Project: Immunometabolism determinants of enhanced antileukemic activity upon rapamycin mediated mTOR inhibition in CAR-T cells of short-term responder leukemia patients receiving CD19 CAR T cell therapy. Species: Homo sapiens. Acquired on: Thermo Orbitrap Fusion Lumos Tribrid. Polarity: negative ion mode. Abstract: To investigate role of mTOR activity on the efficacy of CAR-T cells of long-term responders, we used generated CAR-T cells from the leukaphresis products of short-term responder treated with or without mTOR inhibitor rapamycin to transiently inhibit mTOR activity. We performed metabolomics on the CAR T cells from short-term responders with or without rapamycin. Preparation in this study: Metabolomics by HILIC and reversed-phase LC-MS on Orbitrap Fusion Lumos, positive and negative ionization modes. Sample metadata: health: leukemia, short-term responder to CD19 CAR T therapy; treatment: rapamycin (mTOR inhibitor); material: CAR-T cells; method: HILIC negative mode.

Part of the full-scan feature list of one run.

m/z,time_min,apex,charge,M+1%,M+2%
87.009,13.94,1.9e5,-,-,-
292.914,13.94,1.9e5,-,-,-
254.959,13.95,2.2e5,1,6,-
96.976,13.96,1.1e5,-,-,-
121.030,13.97,2.3e5,-,-,-
132.868,14.00,2.3e5,-,-,-
94.981,14.02,1.5e5,-,-,-
220.996,14.02,6.2e4,-,-,-
276.941,14.03,1.2e5,-,-,-
368.900,14.03,8.0e4,-,-,-
237.871,14.03,6.8e4,-,-,-
234.872,14.03,5.8e4,-,-,-
390.965,14.03,1.1e5,-,-,-
96.976,14.15,8.3e4,-,-,-
238.870,14.15,6.7e4,-,-,-
268.942,14.17,4.7e5,-,-,-
230.980,14.17,1.7e5,-,-,-
234.976,14.18,3.9e5,-,-,-
94.981,14.18,1.5e5,-,-,-
208.921,14.18,7.0e4,-,-,-
101.024,14.19,2.1e5,-,-,-
96.976,14.19,9.0e4,-,-,-
88.988,14.19,7.6e4,-,-,-
236.971,14.20,1.5e5,-,-,-
202.987,14.21,4.9e4,-,-,-
233.978,14.23,1.9e5,-,-,-
450.903,14.23,4.2e4,-,-,-
87.009,14.25,2.0e5,1,5,-
101.024,14.26,2.1e5,-,-,-
94.981,14.28,1.4e5,-,-,-
96.976,14.31,9.3e4,-,-,-
87.009,14.32,2.1e5,-,-,-
101.024,14.35,2.3e5,-,-,-
132.868,14.35,2.0e5,-,-,-
96.976,14.35,9.9e4,-,-,-
242.966,14.36,9.5e4,1,18,66
103.040,14.36,9.5e4,-,-,-
240.970,14.37,1.7e5,-,-,-
132.868,14.41,2.2e5,-,-,-
96.976,14.41,1.0e5,-,-,-
99.009,14.47,4.1e4,-,-,-
132.868,14.49,2.6e5,-,-,-
96.976,14.51,1.1e5,-,-,-
101.024,14.52,2.3e5,-,-,-
142.020,14.56,1.5e5,-,-,-
96.976,14.58,1.2e5,-,-,-
95.025,14.64,4.7e4,-,-,-
94.981,14.65,1.3e5,-,-,-
124.040,14.67,5.0e4,-,-,-
132.868,14.69,2.7e5,-,-,-
168.836,14.70,4.4e4,-,-,-
96.976,14.71,1.3e5,-,-,-
339.200,14.72,8.3e4,-,-,-
215.960,14.73,2.9e5,1,6,-
170.833,14.74,7.8e4,-,-,-
75.009,14.76,4.4e5,1,3,-
87.009,14.76,2.1e5,-,-,-
314.979,14.76,1.2e5,-,-,-
172.831,14.76,4.0e4,-,-,-
101.024,14.77,2.4e5,-,-,-
245.944,14.79,6.1e4,-,-,-
96.976,14.80,1.3e5,-,-,-
101.024,14.81,2.4e5,-,-,-
117.056,14.82,7.2e4,-,-,-
96.976,14.84,1.3e5,-,-,-
326.188,14.85,4.1e4,-,-,-
297.153,14.86,6.4e4,-,-,-
132.868,14.87,3.0e5,-,-,-
136.863,14.87,8.7e4,-,-,-
381.009,14.87,5.0e4,-,-,-
82.041,14.87,4.4e4,-,-,-
311.169,14.88,1.6e5,-,-,-
113.989,14.88,6.0e4,-,-,-
127.001,14.88,1.2e5,-,-,-
99.009,14.88,4.4e4,-,-,-
358.944,14.88,4.1e4,-,-,-
87.009,14.89,2.0e5,-,-,-
94.981,14.90,1.4e5,-,-,-
223.020,14.90,6.5e4,-,-,-
309.171,14.90,5.2e4,-,-,-
103.040,14.92,1.1e5,-,-,-
286.898,14.92,6.4e4,-,-,-
245.984,14.92,5.1e4,-,-,-
269.212,14.92,4.5e4,-,-,-
255.233,14.93,4.5e5,1,18,-
101.024,14.93,2.5e5,1,7,-
299.006,14.93,1.9e5,-,-,-
138.020,14.93,1.4e5,1,9,-
143.071,14.93,1.3e5,1,8,-
185.118,14.93,6.0e4,-,-,-
294.179,14.93,5.8e4,-,-,-
221.155,14.93,5.3e4,-,-,-
115.040,14.94,3.2e5,-,-,-
132.868,14.94,2.8e5,-,-,-
171.103,14.94,1.4e5,1,12,-
122.025,14.94,7.0e4,-,-,-
135.045,14.94,4.3e4,-,-,-
129.056,14.95,2.4e5,1,7,-
210.931,14.95,1.5e5,-,-,-
94.981,14.95,1.4e5,-,-,-
98.972,14.95,8.9e4,-,-,-
239.060,14.95,8.5e4,-,-,-
165.041,14.95,6.9e4,-,-,-
352.928,14.95,4.8e4,-,-,-
174.954,14.96,1.0e5,-,-,-
374.992,14.96,7.7e4,-,-,-
223.028,14.96,7.5e4,-,-,-
122.033,14.96,5.5e4,-,-,-
292.946,14.96,4.7e4,-,-,-
159.066,14.96,4.7e4,-,-,-
157.087,14.97,1.2e5,-,-,-
293.176,14.98,2.9e5,-,-,-
132.868,14.98,2.8e5,-,-,-
232.925,14.98,2.8e5,-,-,-
208.935,14.98,2.7e5,-,-,-
121.030,14.98,2.7e5,-,-,-
134.865,14.98,2.2e5,-,-,-
325.184,14.98,1.7e5,-,-,-
96.976,14.98,1.3e5,-,-,-
234.921,14.98,6.1e4,-,-,-
235.954,14.98,5.4e4,-,-,-
233.924,14.98,4.7e4,-,-,-
273.979,14.98,4.6e4,-,-,-
116.972,14.98,4.2e4,-,-,-
87.009,15.00,2.2e5,-,-,-
137.036,15.00,8.4e4,-,-,-
132.030,15.00,4.6e4,-,-,-
114.020,15.02,1.5e5,1,5,-
100.004,15.02,1.0e5,-,-,-
88.004,15.02,8.1e4,-,-,-
112.004,15.02,4.8e4,-,-,-
85.004,15.03,4.1e5,-,-,-
132.030,15.03,6.9e4,-,-,-
80.917,15.03,4.7e4,-,-,-
113.036,15.07,1.7e5,-,-,-
90.020,15.07,8.2e4,-,-,-
78.919,15.07,4.8e4,-,-,-
97.004,15.07,4.6e4,-,-,-
208.984,15.08,7.0e4,-,-,-
115.040,15.09,9.5e4,-,-,-
227.983,15.09,5.6e4,-,-,-
102.020,15.10,1.4e5,-,-,-
92.012,15.10,6.8e4,-,-,-
111.009,15.11,9.2e4,-,-,-
110.036,15.11,8.3e4,-,-,-
412.983,15.12,5.5e4,-,-,-
125.036,15.13,1.6e5,-,-,-
90.010,15.13,1.0e5,-,-,-
111.020,15.14,1.8e5,-,-,-
116.035,15.14,1.2e5,1,6,-
87.045,15.14,6.8e4,-,-,-
216.990,15.19,4.1e4,-,-,-
111.009,15.22,1.3e5,-,-,-
176.936,15.25,8.9e4,-,-,-
243.006,15.25,5.5e4,-,-,-
293.003,15.25,4.7e4,-,-,-
260.997,15.25,4.4e4,-,-,-
119.035,15.26,2.9e5,-,-,-
194.946,15.26,1.7e5,-,-,-
111.009,15.26,1.6e5,1,5,-
411.007,15.26,1.2e5,1,10,-
278.987,15.26,5.5e4,-,-,-
314.906,15.26,5.2e4,-,-,-
173.009,15.26,4.7e4,-,-,-
461.004,15.26,4.5e4,-,-,-
194.039,15.26,4.3e4,-,-,-
172.958,15.28,1.7e5,-,-,-
125.036,15.29,3.7e5,1,5,-
99.020,15.29,3.7e5,-,-,-
108.020,15.29,3.7e5,1,5,-
121.041,15.29,3.5e5,1,6,10
86.025,15.29,3.5e5,-,-,-
90.010,15.29,3.0e5,-,-,-
113.036,15.29,3.0e5,-,-,-
111.020,15.29,3.0e5,1,4,-
137.036,15.29,2.7e5,1,6,-
93.009,15.29,2.6e5,-,-,-
72.993,15.29,2.6e5,-,-,-
85.004,15.29,2.6e5,-,-,-
96.009,15.29,2.6e5,-,-,-
84.009,15.29,2.3e5,-,-,-
139.051,15.29,2.1e5,-,-,-
140.047,15.29,1.9e5,-,-,-
152.047,15.29,1.8e5,-,-,-
74.025,15.29,1.8e5,-,-,-
164.046,15.29,1.7e5,-,-,-
104.025,15.29,1.6e5,-,-,-
123.020,15.29,1.5e5,-,-,-
114.020,15.29,1.5e5,-,-,-
169.062,15.29,1.5e5,-,-,-
102.020,15.29,1.5e5,-,-,-
166.062,15.29,1.4e5,-,-,-
120.020,15.29,1.4e5,-,-,-
112.040,15.29,1.4e5,-,-,-
110.025,15.29,1.4e5,-,-,-
116.035,15.29,1.3e5,-,-,-
133.041,15.29,1.2e5,-,-,-
138.031,15.29,1.2e5,-,-,-
146.036,15.29,1.2e5,-,-,-
151.051,15.29,1.1e5,-,-,-
155.046,15.29,9.9e4,-,-,-
126.031,15.29,9.8e4,-,-,-
141.030,15.29,8.2e4,-,-,-
128.035,15.29,8.2e4,-,-,-
193.073,15.29,7.8e4,-,-,-
100.040,15.29,7.4e4,-,-,-
101.036,15.29,7.1e4,-,-,-
79.030,15.29,6.9e4,-,-,-
111.056,15.29,6.9e4,-,-,-
135.020,15.29,6.9e4,-,-,-
94.005,15.29,6.8e4,-,-,-
135.031,15.29,6.6e4,-,-,-
167.046,15.29,5.6e4,-,-,-
80.002,15.29,5.4e4,-,-,-
84.020,15.29,5.3e4,-,-,-
137.047,15.29,5.2e4,-,-,-
72.009,15.29,5.0e4,-,-,-
208.073,15.29,5.0e4,-,-,-
85.041,15.29,5.0e4,-,-,-
129.031,15.29,5.0e4,-,-,-
126.020,15.29,5.0e4,-,-,-
132.020,15.29,4.9e4,-,-,-
182.057,15.29,4.8e4,-,-,-
153.031,15.29,4.8e4,-,-,-
143.046,15.29,4.6e4,-,-,-
194.057,15.29,4.5e4,-,-,-
87.020,15.29,4.4e4,-,-,-
96.020,15.29,4.2e4,-,-,-
159.031,15.29,4.0e4,-,-,-
82.030,15.30,5.2e5,1,5,26
136.052,15.30,4.8e5,-,-,-
148.052,15.30,4.8e5,1,7,-
134.036,15.30,4.4e5,1,6,-
110.036,15.30,3.6e5,1,4,-
116.025,15.30,1.9e5,-,-,-
119.025,15.30,1.8e5,-,-,-
131.036,15.30,1.7e5,-,-,-
175.062,15.30,1.6e5,1,9,-
127.051,15.30,1.5e5,-,-,-
115.051,15.30,1.5e5,-,-,-
178.062,15.30,1.3e5,-,-,-
81.046,15.30,1.3e5,-,-,-
160.052,15.30,1.3e5,-,-,-
149.047,15.30,1.3e5,-,-,-
161.047,15.30,1.1e5,-,-,-
89.015,15.30,1.1e5,-,-,-
150.031,15.30,1.0e5,-,-,-
154.062,15.30,9.7e4,-,-,-
205.073,15.30,9.2e4,-,-,-
179.057,15.30,8.3e4,-,-,-
191.057,15.30,7.4e4,-,-,-
176.047,15.30,6.6e4,-,-,-
149.036,15.30,6.4e4,-,-,-
108.057,15.30,6.4e4,-,-,-
328.984,15.30,5.5e4,-,-,-
174.067,15.30,5.4e4,-,-,-
142.041,15.30,5.3e4,-,-,-
180.078,15.30,5.1e4,-,-,-
217.073,15.30,5.0e4,-,-,-
165.041,15.30,5.0e4,-,-,-
192.078,15.30,4.9e4,-,-,-
115.030,15.30,4.5e4,-,-,-
94.041,15.30,4.5e4,-,-,-
203.057,15.30,4.2e4,-,-,-
162.067,15.31,1.4e5,1,11,-
187.062,15.31,1.0e5,-,-,-
135.056,15.31,9.4e4,-,-,-
82.041,15.31,9.3e4,-,-,-
177.078,15.31,8.3e4,-,-,-
173.047,15.31,8.0e4,-,-,-
172.063,15.31,4.2e4,-,-,-
124.052,15.32,4.0e5,1,6,6
105.046,15.32,3.6e5,1,8,92
130.041,15.32,3.6e5,1,6,-
291.989,15.32,2.5e5,1,8,-
123.056,15.32,2.4e5,1,7,9
163.063,15.32,2.3e5,1,8,-
150.067,15.32,2.2e5,-,-,-
249.978,15.32,1.6e5,1,7,-
138.067,15.32,1.4e5,-,-,-
189.078,15.32,1.1e5,-,-,-
144.057,15.32,9.6e4,-,-,-
147.068,15.32,9.1e4,-,-,-
146.072,15.32,6.1e4,-,-,-
190.062,15.32,5.4e4,-,-,-
214.073,15.32,4.9e4,-,-,-
141.067,15.32,4.8e4,-,-,-
336.888,15.32,4.4e4,-,-,-
132.057,15.33,3.6e5,1,7,-
145.052,15.33,3.2e5,1,7,-
118.041,15.33,2.6e5,1,7,-
133.052,15.33,1.4e5,-,-,-
159.068,15.33,1.2e5,-,-,-
201.078,15.33,6.1e4,-,-,-
134.072,15.33,5.8e4,-,-,-
173.083,15.33,5.1e4,-,-,-
216.089,15.33,4.8e4,-,-,-
165.078,15.33,4.3e4,-,-,-
107.036,15.34,3.8e5,1,5,-
120.057,15.34,2.8e5,-,-,-
157.052,15.34,1.4e5,-,-,-
121.052,15.34,1.2e5,-,-,-
171.067,15.34,1.2e5,-,-,-
92.033,15.34,6.5e4,-,-,-
96.057,15.34,6.3e4,-,-,-
186.078,15.34,5.0e4,-,-,-
101.061,15.35,2.9e5,1,5,-
216.928,15.35,1.5e5,-,-,-
198.918,15.35,6.2e4,-,-,-
115.076,15.35,5.9e4,-,-,-
157.123,15.35,4.2e4,-,-,-
